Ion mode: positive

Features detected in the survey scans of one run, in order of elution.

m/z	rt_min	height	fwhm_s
553.534	17.77	6.1e1	5
710.665	17.77	5.0e1	4
712.669	17.77	4.7e1	3
482.464	17.77	3.1e1	4
721.738	17.77	2.7e1	5
656.600	17.77	6.6e1	6
613.526	17.77	4.5e1	5
535.484	17.77	4.4e1	12
558.489	17.77	4.2e1	3
545.469	17.77	3.7e1	3
338.335	17.77	1.7e1	5
522.489	17.78	6.7e1	3
668.679	17.78	2.7e1	4
487.805	17.80	4.7e1	4
527.842	17.81	6.6e1	4
445.801	17.82	7.0e1	4
109.965	17.82	4.6e1	3
422.790	17.83	5.0e1	3
358.810	17.83	5.8e1	5
354.820	17.83	3.6e1	4
124.958	17.83	3.5e1	4
434.703	17.83	3.0e1	7
165.986	17.84	6.3e1	4
405.779	17.84	1.6e1	5
593.650	17.85	1.9e1	3
254.910	17.86	7.0e1	5
313.816	17.87	2.9e1	4
137.989	17.87	2.5e1	3
163.988	17.87	2.4e1	7
280.906	17.87	1.5e1	4
239.887	17.88	6.2e1	5
133.924	17.88	6.8e1	2
293.859	17.88	4.7e1	4
443.749	17.88	2.0e1	4
223.989	17.90	4.1e1	4
420.784	17.91	3.7e1	3
466.778	17.91	1.2e1	4
126.964	17.92	3.8e1	7
110.518	17.92	3.8e1	11
111.515	17.92	1.4e1	4
105.962	17.92	1.3e1	4
263.864	17.93	2.6e1	5
183.987	17.93	2.5e1	5
187.960	17.93	2.1e1	4
171.991	17.94	6.1e1	10
363.790	17.94	1.8e1	7
138.959	17.94	1.5e1	4
225.889	17.94	1.5e1	4
147.968	17.94	6.7e1	13
139.963	17.94	4.8e1	4
350.865	17.94	2.9e1	7
416.742	17.94	1.8e1	4
109.019	17.94	1.6e1	11
148.470	17.94	1.6e1	6
206.429	17.94	1.2e1	5
124.953	17.94	1.2e1	4
185.919	17.95	2.7e1	4
507.726	17.95	1.2e1	6
210.921	17.96	6.2e1	6
125.469	17.96	2.6e1	11
146.975	17.96	2.6e1	3
576.654	17.96	1.9e1	5
554.705	17.97	1.1e1	5
608.667	17.97	9.1e0	4
210.924	17.98	5.8e1	4
455.767	17.98	2.9e1	10
405.786	17.98	1.9e1	4
144.933	17.98	1.3e1	4
185.960	17.99	5.5e1	5
305.862	17.99	5.1e1	3
117.933	17.99	2.9e1	10
223.909	17.99	2.7e1	6
410.777	17.99	2.6e1	5
426.834	17.99	2.3e1	3
414.744	17.99	5.8e1	5
338.837	17.99	5.3e1	5
242.882	17.99	1.3e1	4
122.963	17.99	1.3e1	8
238.941	17.99	1.2e1	4
424.754	17.99	1.0e1	4
482.792	17.99	9.1e0	4
145.985	18.00	1.5e1	3
200.997	18.00	1.2e1	4
109.024	18.00	1.1e1	5
427.764	18.00	1.0e1	3
166.442	18.00	9.1e0	4
142.963	18.01	6.8e1	12
249.388	18.01	2.7e1	7
133.970	18.01	2.3e1	8
134.474	18.01	1.5e1	12
144.983	18.02	4.0e1	13
413.769	18.02	9.1e0	7
408.776	18.03	2.2e1	4
299.848	18.03	1.7e1	4
345.824	18.03	1.7e1	4
203.399	18.03	1.3e1	7
459.736	18.03	1.2e1	4
148.972	18.03	1.2e1	3
122.967	18.03	1.1e1	5
140.999	18.03	9.1e0	5
263.860	18.04	2.5e1	7
100.509	18.04	1.7e1	6
562.654	18.04	1.6e1	11
307.840	18.04	1.2e1	3
475.759	18.04	1.1e1	6
241.384	18.05	1.4e1	9
185.963	18.05	3.9e1	5
149.954	18.05	3.1e1	4
131.969	18.05	2.6e1	3
136.459	18.05	1.6e1	5
199.989	18.05	1.1e1	7
474.764	18.05	1.0e1	5
125.966	18.06	1.3e1	9
225.894	18.06	1.2e1	8
338.843	18.07	6.7e1	22
305.872	18.07	5.5e1	3
165.445	18.07	5.1e1	16
383.823	18.07	1.6e1	3
287.885	18.08	5.4e1	10
134.471	18.08	1.6e1	7
490.728	18.09	2.4e1	4
146.976	18.09	1.9e1	5
174.454	18.09	1.3e1	5
223.910	18.10	2.6e1	5
172.951	18.10	8.4e0	5
143.958	18.10	4.4e1	8
310.843	18.11	4.3e1	3
151.948	18.11	1.1e1	5
247.858	18.11	1.1e1	5
100.008	18.11	9.1e0	5
139.962	18.12	6.7e1	8
115.965	18.12	4.0e1	15
211.920	18.12	1.0e1	4
287.890	18.13	6.6e1	4
276.894	18.13	2.0e1	6
176.970	18.13	1.3e1	5
396.758	18.13	8.1e0	5
244.871	18.15	2.4e1	6
386.832	18.15	2.2e1	9
131.971	18.15	2.1e1	5
304.886	18.15	2.1e1	4
414.742	18.16	4.4e1	7
143.959	18.16	4.0e1	9
149.949	18.16	2.1e1	3
415.745	18.16	2.3e1	11
110.518	18.16	1.2e1	8
144.932	18.17	2.7e1	9
105.961	18.17	1.2e1	6
115.966	18.18	4.0e1	8
159.967	18.20	6.8e1	5
350.872	18.20	1.1e1	4
126.963	18.21	1.9e1	4
295.836	18.21	9.1e0	4
153.940	18.21	1.5e1	10
117.936	18.23	2.5e1	5
183.985	18.23	1.2e1	7
100.508	18.25	1.7e1	5
139.963	18.26	5.6e1	16
144.930	18.26	1.8e1	5
490.714	18.26	9.1e0	4
259.890	18.28	1.7e1	4
131.975	18.28	1.1e1	6
135.945	18.28	1.0e1	7
259.884	18.29	2.4e1	6
206.925	18.29	9.6e0	5
295.860	18.29	9.1e0	5
108.958	18.29	8.1e0	3
146.935	18.31	1.6e1	14
153.943	18.31	1.5e1	5
131.935	18.32	1.1e1	4
149.956	18.33	1.2e1	7
193.919	18.34	5.7e1	13
143.959	18.34	3.8e1	4
145.931	18.35	4.2e1	11
263.865	18.35	2.6e1	4
115.969	18.35	2.6e1	6
408.780	18.35	2.1e1	6
137.964	18.35	1.0e1	4
100.929	18.36	1.1e1	7
304.885	18.36	1.1e1	3
262.861	18.37	1.2e1	5
310.847	18.38	2.1e1	10
135.944	18.38	1.2e1	7
291.858	18.38	1.1e1	4
293.840	18.39	1.8e1	8
110.019	18.39	1.5e1	4
339.850	18.39	8.7e0	3
414.735	18.40	2.0e1	5
149.951	18.40	1.2e1	11
184.974	18.41	1.5e1	5
137.961	18.41	9.1e0	3
186.957	18.42	3.8e1	6
117.937	18.42	3.1e1	5
131.973	18.43	1.0e1	6
128.949	18.43	6.2e1	32
143.956	18.45	4.1e1	5
142.961	18.45	3.8e1	23
118.942	18.45	2.6e1	10
259.877	18.47	1.1e1	5
408.789	18.48	1.8e1	7
117.933	18.52	3.6e1	12
163.939	18.52	1.2e1	6
260.875	18.52	8.4e0	5
186.955	18.53	4.1e1	10
143.959	18.54	3.8e1	23
131.967	18.54	8.3e0	8
154.966	18.54	1.2e1	3
107.952	18.55	1.7e1	5
146.931	18.55	1.7e1	7
408.790	18.56	1.4e1	4
293.849	18.58	1.3e1	12
114.967	18.59	1.7e1	3
275.896	18.59	1.0e1	3
100.930	18.60	1.7e1	10
414.743	18.63	2.2e1	3
246.859	18.64	2.5e1	10
139.962	18.65	2.9e1	10
145.937	18.65	4.3e1	3
149.949	18.68	8.1e0	3
182.986	18.69	1.5e1	4
241.883	18.70	1.5e1	2
135.940	18.72	2.3e1	6
159.968	18.72	2.2e1	8
163.938	18.73	1.3e1	3
142.957	18.74	2.9e1	4
263.860	18.74	2.0e1	9
114.965	18.75	2.1e1	9
193.918	18.76	2.5e1	3
163.943	18.77	1.3e1	4
262.853	18.78	9.1e0	5
118.942	18.81	4.5e1	22
139.966	18.81	2.7e1	5
114.979	18.82	1.0e1	3
107.954	18.83	2.0e1	4
159.964	18.83	1.9e1	11
100.932	18.83	1.8e1	7
261.857	18.83	9.1e0	4
115.976	18.84	8.2e0	4
140.958	18.86	1.3e1	5
112.959	18.86	9.9e0	4
338.841	18.87	1.1e1	5
186.958	18.88	3.4e1	8
143.959	18.91	3.2e1	16
408.784	18.92	1.2e1	6
149.947	18.92	1.0e1	5
163.942	18.93	1.0e1	5
145.929	18.93	4.3e1	7
142.961	18.93	2.3e1	6
193.915	18.93	1.6e1	4
117.938	18.94	3.7e1	4
139.959	18.96	1.7e1	5
142.965	18.99	2.1e1	3
157.997	19.01	9.1e0	5
100.931	19.03	1.3e1	9
145.933	19.03	4.7e1	10
135.945	19.03	3.3e1	10
107.949	19.06	2.1e1	21
117.935	19.07	4.2e1	29
186.959	19.07	2.7e1	3
114.967	19.09	1.5e1	4
118.941	19.10	4.4e1	20
112.958	19.14	9.1e0	4
130.968	19.14	3.9e1	6
135.944	19.15	2.8e1	3
100.934	19.18	1.6e1	8
163.940	19.18	1.3e1	6
142.962	19.19	2.1e1	6
145.934	19.20	4.9e1	7
182.974	19.23	1.2e1	3
186.952	19.24	3.1e1	6
135.946	19.24	2.5e1	5
128.950	19.27	4.6e1	19
158.958	19.31	6.1e1	6
118.939	19.32	2.7e1	5
117.933	19.33	4.1e1	16
135.943	19.34	3.2e1	9
145.930	19.37	4.0e1	9
118.942	19.40	2.8e1	7
139.958	19.42	1.1e1	3
